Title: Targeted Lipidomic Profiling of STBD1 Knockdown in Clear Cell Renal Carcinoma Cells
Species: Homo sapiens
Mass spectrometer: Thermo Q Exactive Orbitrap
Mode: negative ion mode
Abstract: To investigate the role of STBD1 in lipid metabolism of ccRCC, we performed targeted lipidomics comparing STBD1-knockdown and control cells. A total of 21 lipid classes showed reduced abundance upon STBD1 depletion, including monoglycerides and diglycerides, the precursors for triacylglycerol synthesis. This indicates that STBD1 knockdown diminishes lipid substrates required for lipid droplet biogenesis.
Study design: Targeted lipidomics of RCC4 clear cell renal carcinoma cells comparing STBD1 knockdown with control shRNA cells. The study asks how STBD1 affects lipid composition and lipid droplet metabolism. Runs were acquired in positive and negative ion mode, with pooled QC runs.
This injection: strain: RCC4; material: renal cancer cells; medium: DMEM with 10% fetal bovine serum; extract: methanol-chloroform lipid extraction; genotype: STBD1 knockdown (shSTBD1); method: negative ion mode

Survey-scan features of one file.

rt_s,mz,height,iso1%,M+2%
516,239.1287,2.7e4,-,-
516,862.5183,2.7e4,-,-
518,790.4999,1.4e5,42,-
518,822.5642,1.3e5,-,-
518,696.4974,1.2e5,52,-
518,821.5536,8.9e4,-,-
518,876.4987,6.0e4,-,-
518,210.9492,2.5e4,-,-
519,806.4958,1.9e5,55,-
519,911.5656,1.8e5,-,-
519,708.4978,9.2e4,-,-
519,770.5342,5.0e4,44,-
519,213.1492,3.3e4,-,-
519,858.4868,3.2e4,-,-
521,1023.5419,2.0e5,46,-
521,920.6323,1.1e5,-,-
521,768.5554,1.1e5,54,-
521,860.5804,8.3e4,46,-
521,874.4837,7.9e4,-,-
521,1091.5287,7.4e4,-,-
521,886.6175,6.3e4,-,-
521,1586.1347,6.2e4,82,-
521,864.5735,6.2e4,-,-
521,958.5330,5.9e4,-,-
521,361.1634,5.0e4,-,-
521,917.5399,5.0e4,-,-
521,942.5545,3.6e4,-,-
521,378.9187,2.2e4,-,-
521,359.2077,1.8e4,-,-
522,818.5462,1.4e5,73,64
522,1032.5383,1.0e5,60,-
522,886.5325,7.2e4,-,-
522,843.5381,5.3e4,-,-
522,799.5507,4.6e4,-,-
522,943.5533,4.2e4,-,-
522,221.0242,3.9e4,-,-
522,238.8915,3.4e4,-,-
522,1566.0699,2.7e4,-,-
524,850.4833,1.2e5,30,19
524,1549.1067,4.5e4,81,-
